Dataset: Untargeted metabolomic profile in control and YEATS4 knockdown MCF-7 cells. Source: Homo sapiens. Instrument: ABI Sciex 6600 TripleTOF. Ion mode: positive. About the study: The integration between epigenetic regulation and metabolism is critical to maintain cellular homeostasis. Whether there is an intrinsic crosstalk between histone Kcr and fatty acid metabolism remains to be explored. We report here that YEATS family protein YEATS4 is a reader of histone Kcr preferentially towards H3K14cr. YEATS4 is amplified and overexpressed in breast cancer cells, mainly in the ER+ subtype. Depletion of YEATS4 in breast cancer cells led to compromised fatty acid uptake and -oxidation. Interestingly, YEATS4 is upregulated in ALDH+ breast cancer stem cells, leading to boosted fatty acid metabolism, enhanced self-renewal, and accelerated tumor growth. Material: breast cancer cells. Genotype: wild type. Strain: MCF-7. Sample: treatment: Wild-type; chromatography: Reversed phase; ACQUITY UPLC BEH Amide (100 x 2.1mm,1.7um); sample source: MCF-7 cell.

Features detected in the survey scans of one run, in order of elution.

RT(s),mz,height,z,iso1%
20,136.066,4.3e4,-,-
21,250.997,8.0e4,-,-
21,473.977,4.2e4,1,3
21,265.014,3.2e4,-,-
21,696.956,1.7e4,1,4
25,431.155,3.3e4,1,24
25,251.021,1.6e4,-,-
26,383.147,2.4e4,-,-
28,136.079,3.5e4,1,6
28,307.198,1.5e4,-,-
29,663.546,2.5e5,-,-
32,376.276,1.6e7,1,23
32,393.303,1.6e7,1,22
32,751.544,4.0e5,1,42
32,398.256,1.8e5,-,-
32,769.578,1.7e5,1,25
32,773.528,1.4e5,-,-
32,339.359,9.2e4,1,12
32,448.308,2.7e4,-,-
32,431.282,2.7e4,-,-
32,392.101,2.7e4,-,-
32,226.189,2.2e4,-,-
32,511.334,1.7e4,1,33
33,282.289,1.4e5,1,18
33,485.309,6.2e4,1,42
33,401.358,4.6e4,1,35
33,375.266,2.3e4,-,-
33,421.335,2.1e4,1,27
33,558.176,1.9e4,-,-
33,310.322,1.6e4,-,-
33,477.362,4.0e4,1,31
33,602.201,2.8e4,-,-
33,352.335,1.5e4,1,33
33,417.352,1.5e4,1,27
34,336.337,4.0e4,1,30
35,355.078,7.6e4,1,24
35,286.286,3.0e4,-,-
35,326.318,2.3e4,-,-
35,416.232,2.1e5,1,15
35,432.257,1.2e5,-,-
35,272.269,1.2e5,1,15
35,502.395,7.1e4,1,29
35,228.204,5.5e4,-,-
35,119.089,3.6e4,-,-
35,482.423,1.7e4,-,-
35,254.257,1.6e4,-,-
36,387.197,1.3e6,1,20
36,404.224,1.8e5,1,19
36,884.583,9.5e4,1,50
36,207.167,7.6e4,-,-
36,105.073,5.2e4,1,9
36,889.538,5.0e4,1,49
36,267.133,3.2e4,-,-
36,131.110,2.0e4,-,-
37,385.289,1.5e6,1,25
37,867.556,1.2e5,1,50
37,546.422,9.9e4,1,33
37,146.122,5.0e4,-,-
37,171.154,3.2e4,-,-
37,86.098,2.4e4,-,-
37,924.579,1.7e4,1,57
37,164.079,6.4e4,-,-
37,361.288,4.5e4,1,27
37,363.304,4.2e4,1,35
37,365.318,2.2e4,1,30
37,415.337,1.6e4,-,-
38,387.303,1.1e5,1,27
38,821.569,7.7e4,1,45
38,849.545,4.9e4,1,56
38,838.596,3.7e4,1,41
38,843.550,3.3e4,1,45
38,389.322,2.1e4,1,29
38,359.271,1.9e4,1,25
38,819.551,1.5e4,1,47
39,339.304,9.2e5,1,19
39,337.288,1.0e5,1,21
39,590.450,7.7e4,1,34
39,803.557,3.5e4,1,48
39,793.533,2.9e4,1,46
39,325.286,2.7e4,1,22
39,810.562,2.0e4,1,50
39,795.550,1.5e4,1,42
39,311.271,3.1e5,1,17
39,313.285,5.5e4,1,24
39,335.271,2.0e4,1,22
40,316.334,2.0e5,1,18
40,634.479,7.0e4,1,34
40,202.094,6.1e4,-,-
40,80.051,4.4e4,-,-
40,219.120,2.5e4,-,-
40,285.253,2.1e4,-,-
41,288.301,2.2e6,1,14
41,330.313,4.9e4,-,-
41,175.092,2.3e4,1,12
41,74.062,2.2e4,-,-
41,300.302,2.0e4,-,-
41,678.509,3.9e4,1,37
41,216.204,2.0e4,-,-
42,332.330,1.7e4,-,-
42,643.435,1.6e4,-,-
43,136.066,3.7e4,1,7
43,433.349,3.1e4,1,34
43,722.538,2.7e4,-,-
43,381.327,1.7e4,-,-
43,186.119,1.6e4,-,-
44,355.079,1.9e5,-,-
44,603.562,1.3e5,1,39
44,179.076,2.6e4,-,-
44,599.530,2.1e4,1,39
44,601.544,1.8e4,1,38
44,623.532,1.6e4,1,44
44,625.544,1.5e4,1,40
44,649.547,1.5e4,1,43
45,577.545,3.7e5,-,-
45,575.528,1.9e5,1,38
45,549.511,1.4e5,1,31
45,547.496,5.9e4,1,34
45,521.478,4.2e4,-,-
45,579.552,2.3e4,-,-
45,344.275,1.8e4,-,-
45,523.492,1.7e4,-,-
46,114.094,6.9e4,-,-
46,108.059,1.5e4,-,-
47,288.300,3.5e5,1,15
47,316.334,1.8e4,-,-
48,275.289,2.6e6,1,8
48,780.588,4.7e5,1,46
48,782.603,4.6e5,1,43
48,786.635,3.6e5,1,40
48,784.617,3.0e5,1,39
48,318.312,2.8e5,1,21
48,778.571,1.2e5,1,48
48,835.641,6.4e4,-,-
48,766.571,5.9e4,1,36
48,738.536,4.2e4,1,46
48,764.555,3.7e4,1,45
48,811.637,3.3e4,1,59
48,837.653,3.1e4,1,40
48,794.602,2.8e4,1,60
48,796.618,2.4e4,-,-
48,792.586,2.3e4,1,44
48,790.573,1.8e4,-,-
49,756.586,2.2e5,1,53
49,754.569,1.4e5,1,36
49,772.618,7.0e4,1,48
49,752.553,4.4e4,1,56
49,290.279,2.9e4,1,29
49,768.589,2.3e4,1,59
49,770.603,1.9e4,1,61
49,740.552,1.7e4,1,50
49,736.520,1.7e4,1,70
49,758.603,1.8e6,1,44
49,746.600,1.3e5,1,40
49,744.586,1.0e5,1,51
49,246.252,3.2e4,-,-
49,728.552,2.0e4,-,-
49,716.554,1.8e4,1,51
51,732.586,1.4e6,1,36
51,730.572,9.0e5,1,45
52,123.060,9.4e5,1,4
52,80.051,3.1e4,-,-
56,149.028,1.8e4,1,11
67,274.286,1.1e6,1,13
71,130.090,3.6e4,1,9
83,808.621,1.9e5,1,41
85,298.109,3.4e5,1,11
85,136.066,5.0e4,1,6
86,806.605,1.5e5,1,42
86,834.637,5.8e4,1,46
86,804.589,4.3e4,1,46
86,810.633,3.6e4,-,-
90,766.571,3.2e4,-,-
90,782.604,2.5e5,1,42
91,780.589,2.5e5,1,43
91,768.585,1.6e4,-,-
93,764.555,2.4e4,-,-
94,778.572,6.2e4,1,49
96,786.636,2.2e5,1,43
96,784.620,1.7e5,1,42
96,738.538,3.0e4,1,42
97,754.570,8.4e4,1,46
97,740.553,1.6e4,1,40
98,772.618,4.3e4,1,46
98,752.554,3.3e4,1,43
99,144.070,1.5e4,-,-
99,759.608,6.7e5,-,-
101,758.603,1.6e6,-,-
101,760.617,4.5e5,1,32
101,756.587,1.9e5,1,44
102,746.601,1.2e5,1,43
102,150.059,2.3e4,1,13
103,744.587,1.2e5,1,40
105,732.587,2.6e6,1,37
106,730.572,1.8e6,1,44
106,718.570,2.7e5,1,40
107,716.553,3.5e4,1,48
108,728.552,2.5e4,1,43
109,704.555,2.3e6,1,39
110,726.536,3.5e4,1,47
110,702.537,6.7e4,1,42
